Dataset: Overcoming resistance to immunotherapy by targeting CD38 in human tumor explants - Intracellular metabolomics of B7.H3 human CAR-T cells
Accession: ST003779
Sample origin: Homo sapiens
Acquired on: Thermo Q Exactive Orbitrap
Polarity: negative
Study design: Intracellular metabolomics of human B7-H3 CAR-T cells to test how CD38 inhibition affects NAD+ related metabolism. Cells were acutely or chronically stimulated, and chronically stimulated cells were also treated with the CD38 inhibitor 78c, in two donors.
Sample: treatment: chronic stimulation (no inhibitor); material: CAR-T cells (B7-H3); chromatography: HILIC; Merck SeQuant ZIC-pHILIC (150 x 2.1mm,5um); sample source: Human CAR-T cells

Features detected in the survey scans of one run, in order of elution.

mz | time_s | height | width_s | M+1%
338.989 | 736 | 5.7e5 | 15 | 7
233.030 | 736 | 4.9e5 | 34 | 7
251.469 | 736 | 2.6e5 | 15 | -
528.925 | 736 | 1.9e5 | 16 | -
94.993 | 736 | 1.8e5 | 18 | -
95.980 | 737 | 9.6e5 | 44 | -
449.951 | 737 | 3.7e5 | 13 | -
481.977 | 738 | 9.3e5 | 14 | 11
87.009 | 741 | 8.4e5 | 34 | -
96.977 | 742 | 6.9e5 | 46 | -
387.057 | 742 | 5.8e5 | 19 | -
115.003 | 742 | 2.7e5 | 35 | -
170.993 | 743 | 8.9e5 | 16 | 7
177.004 | 743 | 7.7e5 | 24 | 8
127.003 | 743 | 7.2e5 | 19 | -
216.981 | 744 | 3.9e5 | 15 | -
205.035 | 744 | 2.0e5 | 15 | -
280.977 | 745 | 3.2e5 | 22 | -
309.992 | 745 | 2.6e5 | 12 | -
310.988 | 747 | 1.1e6 | 12 | -
163.025 | 747 | 9.6e5 | 19 | 6
207.014 | 747 | 9.4e5 | 14 | 6
388.965 | 747 | 7.1e5 | 12 | 15
358.955 | 747 | 3.3e5 | 22 | -
318.046 | 747 | 1.7e5 | 26 | -
215.019 | 748 | 2.3e5 | 25 | -
361.052 | 748 | 2.2e5 | 12 | -
199.024 | 748 | 2.1e5 | 20 | -
181.014 | 749 | 3.1e5 | 14 | -
391.052 | 749 | 2.2e5 | 24 | -
277.020 | 749 | 1.8e5 | 19 | -
277.056 | 750 | 7.1e5 | 14 | 10
365.036 | 750 | 6.7e5 | 12 | 12
360.068 | 750 | 2.7e5 | 11 | -
380.052 | 750 | 2.2e5 | 14 | -
343.030 | 750 | 2.0e5 | 18 | -
261.025 | 751 | 1.8e6 | 13 | 9
381.048 | 751 | 9.0e5 | 13 | 16
337.041 | 751 | 4.6e5 | 14 | 19
145.014 | 751 | 4.0e5 | 21 | -
453.088 | 751 | 3.1e5 | 37 | -
131.082 | 751 | 2.9e5 | 15 | -
169.014 | 753 | 2.9e5 | 20 | -
245.030 | 753 | 2.2e5 | 21 | -
201.040 | 753 | 2.2e5 | 32 | -
229.035 | 753 | 2.1e5 | 19 | -
307.030 | 753 | 2.0e5 | 28 | -
449.057 | 753 | 1.8e5 | 20 | -
103.999 | 754 | 1.8e5 | 59 | -
317.062 | 755 | 1.6e6 | 13 | 14
335.062 | 755 | 4.1e5 | 52 | -
142.998 | 756 | 3.0e5 | 51 | -
94.993 | 756 | 1.9e5 | 15 | -
206.030 | 757 | 2.6e5 | 14 | -
195.906 | 757 | 2.5e5 | 23 | -
124.988 | 757 | 2.0e5 | 25 | -
170.997 | 757 | 2.0e5 | 28 | -
382.063 | 757 | 1.9e5 | 13 | -
493.064 | 757 | 1.9e5 | 17 | -
363.037 | 758 | 3.8e5 | 20 | 14
349.041 | 758 | 2.7e5 | 24 | -
358.042 | 760 | 4.5e5 | 14 | 19
292.891 | 760 | 3.0e5 | 28 | -
175.024 | 761 | 1.9e6 | 13 | 6
333.046 | 761 | 1.7e6 | 23 | 13
310.902 | 761 | 3.2e5 | 31 | -
247.009 | 761 | 2.7e5 | 14 | -
263.040 | 761 | 2.3e5 | 21 | -
194.906 | 762 | 1.5e6 | 28 | -
331.031 | 762 | 7.4e5 | 23 | -
94.993 | 763 | 2.0e5 | 5 | -
273.025 | 764 | 3.3e5 | 20 | -
303.035 | 764 | 2.8e5 | 24 | -
276.983 | 764 | 2.3e5 | 11 | -
259.920 | 764 | 1.8e5 | 262 | -
291.035 | 766 | 3.3e5 | 31 | -
208.934 | 766 | 3.1e5 | 30 | -
135.945 | 766 | 2.4e5 | 30 | -
301.020 | 766 | 2.2e5 | 14 | -
354.960 | 766 | 2.2e5 | 12 | -
272.883 | 767 | 6.6e5 | 28 | -
318.023 | 767 | 1.8e5 | 14 | -
361.041 | 767 | 1.8e5 | 23 | -
154.965 | 769 | 2.9e5 | 17 | -
359.025 | 770 | 1.1e6 | 12 | 13
259.045 | 770 | 9.0e5 | 14 | 12
281.052 | 770 | 5.5e5 | 11 | -
289.020 | 770 | 2.3e5 | 21 | -
182.993 | 770 | 2.3e5 | 19 | -
185.009 | 770 | 2.0e5 | 28 | -
357.010 | 771 | 6.4e5 | 14 | 15
307.064 | 771 | 3.5e5 | 14 | -
115.999 | 771 | 2.7e5 | 50 | -
201.004 | 771 | 1.9e5 | 12 | -
194.939 | 775 | 3.0e5 | 277 | -
134.993 | 776 | 2.2e5 | 14 | -
368.925 | 779 | 1.9e5 | 32 | -
521.983 | 780 | 8.5e5 | 15 | 11
543.950 | 780 | 3.6e5 | 18 | 22
238.967 | 780 | 3.6e5 | 20 | -
298.020 | 780 | 2.3e5 | 17 | 15
178.957 | 783 | 2.1e5 | 19 | -
138.965 | 785 | 2.5e5 | 20 | -
256.955 | 787 | 1.8e5 | 15 | -
116.986 | 787 | 1.8e5 | 25 | -
116.987 | 789 | 2.0e5 | 26 | -
381.031 | 790 | 4.9e5 | 17 | 15
361.041 | 798 | 5.1e5 | 15 | 15
240.053 | 799 | 4.6e5 | 11 | -
149.027 | 799 | 2.0e5 | 12 | -
159.030 | 803 | 8.8e5 | 12 | 5
321.046 | 803 | 4.3e5 | 15 | 13
240.870 | 803 | 1.8e5 | 28 | -
213.004 | 803 | 1.8e5 | 14 | -
231.014 | 805 | 1.3e6 | 13 | 9
100.985 | 805 | 8.4e5 | 130 | -
187.996 | 805 | 2.0e5 | 11 | -
204.999 | 806 | 7.0e5 | 16 | -
245.030 | 807 | 1.7e5 | 19 | -
161.009 | 808 | 8.6e5 | 29 | 6
99.009 | 808 | 3.5e5 | 33 | -
96.970 | 811 | 8.0e5 | 91 | -
313.004 | 811 | 5.1e5 | 116 | 8
319.063 | 812 | 1.8e5 | 17 | -
124.988 | 813 | 8.1e5 | 12 | 6
153.112 | 815 | 1.4e6 | 19 | -
145.098 | 815 | 6.4e5 | 19 | -
327.077 | 815 | 3.9e5 | 18 | -
185.009 | 815 | 2.6e5 | 18 | -
303.035 | 815 | 2.0e5 | 21 | 17
288.949 | 816 | 4.7e5 | 83 | -
277.020 | 818 | 4.4e5 | 17 | 11
103.003 | 818 | 2.4e5 | 28 | -
233.030 | 819 | 5.5e5 | 13 | 10
210.972 | 819 | 2.3e5 | 62 | -
217.035 | 820 | 6.9e5 | 13 | 9
279.035 | 820 | 1.7e5 | 14 | -
502.013 | 822 | 2.1e5 | 13 | -
292.977 | 824 | 8.8e5 | 13 | 5
240.051 | 824 | 4.2e5 | 13 | 13
424.036 | 824 | 2.0e5 | 13 | -
342.044 | 824 | 1.9e5 | 9 | -
145.014 | 825 | 8.6e5 | 15 | 5
115.003 | 825 | 6.4e5 | 15 | -
117.019 | 825 | 2.9e5 | 32 | -
370.955 | 826 | 7.6e5 | 13 | 14
291.981 | 826 | 2.2e5 | 14 | -
369.959 | 826 | 1.8e5 | 13 | -
390.981 | 833 | 3.5e5 | 139 | -
198.988 | 834 | 4.1e5 | 14 | -
319.030 | 834 | 2.0e5 | 35 | -
366.927 | 834 | 1.8e5 | 81 | -
335.025 | 834 | 1.8e5 | 20 | -
192.069 | 837 | 1.9e5 | 12 | -
275.040 | 839 | 1.7e5 | 44 | -
95.980 | 842 | 8.5e5 | 118 | -
333.046 | 842 | 5.3e5 | 60 | -
235.078 | 842 | 4.2e5 | 21 | -
178.059 | 842 | 4.1e5 | 18 | -
294.179 | 842 | 2.9e5 | 309 | -
301.050 | 842 | 2.3e5 | 22 | -
156.078 | 842 | 2.0e5 | 16 | -
302.928 | 842 | 1.8e5 | 298 | -
131.082 | 844 | 1.8e6 | 16 | -
195.086 | 844 | 1.1e6 | 20 | -
173.957 | 844 | 8.3e5 | 214 | -
379.206 | 844 | 3.7e5 | 14 | -
163.025 | 844 | 2.2e5 | 99 | -
156.944 | 844 | 1.9e5 | 258 | -
289.020 | 846 | 5.1e5 | 15 | 9
369.198 | 846 | 4.9e5 | 14 | 11
231.014 | 847 | 1.1e6 | 12 | 10
138.093 | 847 | 6.8e5 | 19 | -
174.954 | 847 | 5.8e5 | 209 | -
205.094 | 847 | 4.7e5 | 20 | -
147.030 | 847 | 4.4e5 | 98 | -
155.947 | 847 | 2.7e5 | 126 | -
313.931 | 847 | 2.4e5 | 15 | -
182.109 | 847 | 2.3e5 | 20 | -
235.953 | 847 | 1.8e5 | 14 | -
233.924 | 848 | 2.5e5 | 245 | -
234.921 | 848 | 2.0e5 | 73 | -
245.087 | 848 | 1.8e5 | 20 | -
169.098 | 851 | 1.9e5 | 328 | -
96.977 | 852 | 6.0e5 | 123 | -
133.014 | 856 | 1.8e5 | 65 | -
259.009 | 861 | 5.3e5 | 14 | 10
187.024 | 861 | 1.9e5 | 18 | -
379.052 | 864 | 2.5e5 | 65 | -
273.025 | 865 | 3.0e5 | 17 | -
173.009 | 867 | 5.7e5 | 80 | 8
347.026 | 871 | 1.9e6 | 18 | 13
387.021 | 872 | 3.4e5 | 15 | 16
94.993 | 872 | 3.1e5 | 33 | -
257.924 | 873 | 2.5e5 | 262 | -
196.976 | 878 | 2.7e5 | 14 | -
196.903 | 883 | 6.2e5 | 39 | -
298.913 | 883 | 5.5e5 | 276 | -
94.993 | 883 | 3.3e5 | 5 | -
116.928 | 884 | 1.7e6 | 39 | -
274.880 | 884 | 5.9e5 | 39 | -
117.928 | 884 | 1.9e5 | 33 | -
350.860 | 886 | 1.5e6 | 44 | 25
273.883 | 886 | 1.4e6 | 40 | 6
192.911 | 886 | 7.8e5 | 38 | -
270.888 | 886 | 3.7e5 | 36 | -
428.838 | 886 | 3.6e5 | 37 | -
271.009 | 886 | 2.4e5 | 15 | -
196.910 | 886 | 2.0e5 | 44 | -
280.903 | 887 | 2.2e5 | 138 | -
149.009 | 892 | 7.6e5 | 12 | 5
299.004 | 892 | 4.0e5 | 19 | 14
227.019 | 893 | 1.9e5 | 15 | -
118.998 | 896 | 1.7e5 | 13 | -
96.970 | 897 | 6.1e5 | 7 | -
220.936 | 897 | 3.0e5 | 312 | -
370.869 | 898 | 2.5e5 | 153 | -
94.993 | 899 | 4.0e5 | 6 | -
112.937 | 900 | 5.2e5 | 12 | -
320.895 | 900 | 3.9e5 | 312 | -
380.905 | 900 | 2.0e5 | 260 | -
258.921 | 902 | 9.5e5 | 261 | -
276.931 | 902 | 5.1e5 | 282 | -
95.980 | 903 | 8.0e5 | 8 | -
95.980 | 908 | 7.0e5 | 10 | -
135.945 | 909 | 6.8e5 | 51 | -
331.031 | 910 | 2.1e5 | 16 | -
257.030 | 910 | 1.9e5 | 13 | -
358.880 | 911 | 2.8e5 | 141 | -
299.062 | 911 | 2.4e5 | 21 | -
96.977 | 915 | 5.3e5 | 18 | -
95.980 | 916 | 7.1e5 | 5 | -
335.902 | 918 | 2.2e5 | 249 | -
100.985 | 921 | 7.8e5 | 18 | -
158.925 | 925 | 1.9e5 | 20 | -
260.873 | 927 | 4.1e5 | 18 | -
282.855 | 927 | 1.8e5 | 17 | -
238.891 | 928 | 1.4e6 | 20 | -
336.898 | 928 | 8.8e5 | 197 | 23
135.945 | 928 | 8.6e5 | 20 | -
474.842 | 928 | 3.7e5 | 103 | 33
396.865 | 928 | 3.4e5 | 120 | -
242.961 | 928 | 3.1e5 | 332 | -
414.876 | 928 | 3.0e5 | 110 | 30
406.902 | 931 | 1.3e6 | 146 | -
484.879 | 931 | 6.0e5 | 135 | 29
96.977 | 931 | 4.9e5 | 14 | -
408.898 | 936 | 2.2e5 | 99 | -
310.902 | 937 | 5.2e5 | 191 | -
562.857 | 939 | 2.4e5 | 106 | -
135.945 | 940 | 7.5e5 | 6 | -
170.997 | 943 | 3.6e5 | 205 | -
407.902 | 943 | 2.9e5 | 119 | -
292.891 | 945 | 5.4e5 | 200 | -
137.940 | 945 | 3.5e5 | 122 | -
164.984 | 945 | 2.1e5 | 376 | -
94.993 | 947 | 4.2e5 | 37 | -
135.945 | 958 | 8.2e5 | 8 | -
94.993 | 958 | 4.1e5 | 10 | -
237.124 | 965 | 6.7e5 | 264 | -
467.141 | 965 | 2.8e5 | 181 | -
328.925 | 969 | 6.4e5 | 156 | 16
135.945 | 970 | 7.5e5 | 18 | -
96.970 | 971 | 5.7e5 | 10 | -
411.090 | 978 | 3.1e5 | 179 | -
250.947 | 979 | 4.1e5 | 199 | -
100.985 | 981 | 8.6e5 | 6 | -
94.993 | 981 | 4.8e5 | 8 | -
135.945 | 984 | 7.0e5 | 7 | -
314.886 | 984 | 2.7e5 | 195 | -
96.970 | 988 | 1.4e6 | 5 | -
100.985 | 988 | 1.2e6 | 12 | -
95.980 | 988 | 1.1e6 | 78 | -
208.934 | 988 | 9.6e5 | 115 | -
98.967 | 988 | 4.3e5 | 11 | -
210.931 | 988 | 3.6e5 | 183 | -
286.912 | 988 | 3.2e5 | 211 | -
235.953 | 988 | 2.1e5 | 5 | -
100.985 | 1000 | 1.0e6 | 8 | -
96.977 | 1005 | 5.0e5 | 13 | -
84.009 | 1005 | 3.6e5 | 11 | -
135.945 | 1013 | 3.9e5 | 23 | -
94.993 | 1015 | 5.2e5 | 12 | -
100.985 | 1017 | 1.2e6 | 14 | -
254.919 | 1021 | 2.2e5 | 125 | -
96.970 | 1023 | 5.8e5 | 13 | -
239.140 | 1026 | 1.8e5 | 255 | -
96.977 | 1027 | 4.9e5 | 13 | -
172.970 | 1027 | 3.8e5 | 211 | -
313.931 | 1027 | 2.7e5 | 32 | -
354.878 | 1030 | 1.8e5 | 92 | -
83.025 | 1032 | 4.3e5 | 5 | -
90.971 | 1032 | 2.2e5 | 21 | -
99.020 | 1032 | 2.1e5 | 5 | -
111.020 | 1032 | 2.0e5 | 5 | -
96.009 | 1032 | 1.8e5 | 7 | -
96.977 | 1036 | 4.9e5 | 5 | -
116.959 | 1036 | 1.9e5 | 328 | -
96.970 | 1037 | 6.8e5 | 14 | -
96.977 | 1042 | 5.2e5 | 38 | -
154.960 | 1042 | 2.5e5 | 198 | -
376.861 | 1042 | 1.7e5 | 40 | -
244.905 | 1043 | 3.8e5 | 59 | -
310.877 | 1048 | 3.4e5 | 21 | -
96.970 | 1049 | 5.8e5 | 21 | -
163.072 | 1050 | 3.6e5 | 14 | -
456.834 | 1050 | 1.7e5 | 14 | -
94.993 | 1052 | 6.2e5 | 7 | -
693.764 | 1052 | 1.9e5 | 8 | 53
726.749 | 1052 | 1.8e5 | 6 | -
178.934 | 1055 | 2.3e5 | 72 | -
204.913 | 1056 | 3.2e5 | 49 | -
134.985 | 1056 | 1.9e5 | 9 | -
894.705 | 1057 | 1.8e5 | 6 | -
266.928 | 1059 | 4.4e5 | 18 | -
240.949 | 1059 | 2.0e5 | 8 | -
372.893 | 1060 | 4.3e5 | 10 | -
640.781 | 1060 | 2.4e5 | 13 | -
182.923 | 1062 | 2.9e5 | 11 | -
100.982 | 1062 | 2.9e5 | 10 | -
101.989 | 1063 | 8.0e5 | 22 | -
84.009 | 1063 | 5.0e5 | 74 | -
350.870 | 1063 | 3.8e5 | 28 | -
384.875 | 1064 | 9.3e5 | 25 | -
653.793 | 1064 | 7.2e5 | 5 | -
185.971 | 1064 | 7.1e5 | 28 | -
352.862 | 1064 | 5.7e5 | 23 | -
82.973 | 1064 | 3.5e5 | 26 | -
190.954 | 1065 | 1.8e6 | 29 | -
246.897 | 1065 | 7.9e5 | 17 | -
392.854 | 1065 | 6.4e5 | 17 | -
163.015 | 1065 | 5.0e5 | 29 | -
142.982 | 1065 | 3.5e5 | 11 | -
229.025 | 1065 | 3.2e5 | 7 | -
507.332 | 1065 | 3.2e5 | 10 | -
373.885 | 1065 | 2.7e5 | 7 | -
228.919 | 1066 | 1.8e6 | 13 | -
256.926 | 1066 | 1.2e6 | 26 | -
180.926 | 1066 | 9.9e5 | 13 | -
76.198 | 1066 | 4.8e5 | 22 | -
944.358 | 1066 | 4.6e5 | 15 | 97
780.760 | 1066 | 4.5e5 | 16 | -
708.272 | 1066 | 4.5e5 | 11 | -
141.981 | 1066 | 4.0e5 | 10 | -
485.853 | 1066 | 3.8e5 | 16 | -
83.725 | 1066 | 3.3e5 | 24 | -
270.928 | 1067 | 1.7e6 | 25 | -
878.211 | 1067 | 1.5e6 | 15 | 93
825.061 | 1067 | 1.4e6 | 14 | -
228.940 | 1067 | 1.4e6 | 18 | -
362.891 | 1067 | 1.3e6 | 25 | -
334.875 | 1067 | 1.3e6 | 25 | -
896.040 | 1067 | 1.0e6 | 8 | -
468.855 | 1067 | 8.7e5 | 9 | -
719.431 | 1067 | 7.0e5 | 18 | -
162.904 | 1067 | 5.7e5 | 25 | -
165.973 | 1067 | 5.4e5 | 14 | -
103.413 | 1067 | 5.1e5 | 22 | -
761.258 | 1067 | 4.7e5 | 6 | -
360.892 | 1067 | 3.6e5 | 25 | -
230.947 | 1067 | 2.4e5 | 13 | -
508.834 | 1068 | 1.5e6 | 23 | -
296.918 | 1068 | 1.3e6 | 24 | -
313.917 | 1068 | 1.3e6 | 22 | -
190.943 | 1068 | 1.2e6 | 28 | -
343.896 | 1068 | 1.1e6 | 10 | -
661.449 | 1068 | 1.1e6 | 15 | -
754.419 | 1068 | 1.1e6 | 16 | 76
979.345 | 1068 | 1.1e6 | 16 | -
82.975 | 1068 | 1.1e6 | 24 | -
873.714 | 1068 | 1.0e6 | 18 | 110
334.879 | 1068 | 9.3e5 | 28 | -
100.001 | 1068 | 8.9e5 | 17 | -
909.035 | 1068 | 7.9e5 | 11 | -
211.952 | 1068 | 7.2e5 | 18 | -
376.906 | 1068 | 7.1e5 | 23 | -
286.890 | 1068 | 7.1e5 | 22 | -
102.990 | 1068 | 6.9e5 | 29 | -
183.984 | 1068 | 5.1e5 | 18 | -
103.411 | 1068 | 4.9e5 | 23 | -
720.768 | 1068 | 4.8e5 | 16 | -
85.751 | 1068 | 4.7e5 | 17 | -
82.085 | 1068 | 4.6e5 | 21 | -
200.957 | 1068 | 4.1e5 | 20 | -
408.854 | 1068 | 3.7e5 | 10 | -
378.902 | 1068 | 3.3e5 | 9 | -
866.720 | 1070 | 1.7e6 | 16 | -
944.024 | 1070 | 1.7e6 | 9 | -
789.741 | 1070 | 1.4e6 | 11 | -
749.763 | 1070 | 1.4e6 | 8 | -
767.751 | 1070 | 1.3e6 | 14 | -
931.191 | 1070 | 1.2e6 | 10 | -
860.383 | 1070 | 1.2e6 | 13 | 91
732.428 | 1070 | 1.1e6 | 13 | -
590.814 | 1070 | 1.1e6 | 19 | -
402.883 | 1070 | 8.6e5 | 23 | -
886.726 | 1070 | 8.4e5 | 8 | -
228.947 | 1070 | 7.7e5 | 26 | -
356.903 | 1070 | 7.1e5 | 24 | -
402.371 | 1070 | 6.0e5 | 21 | -
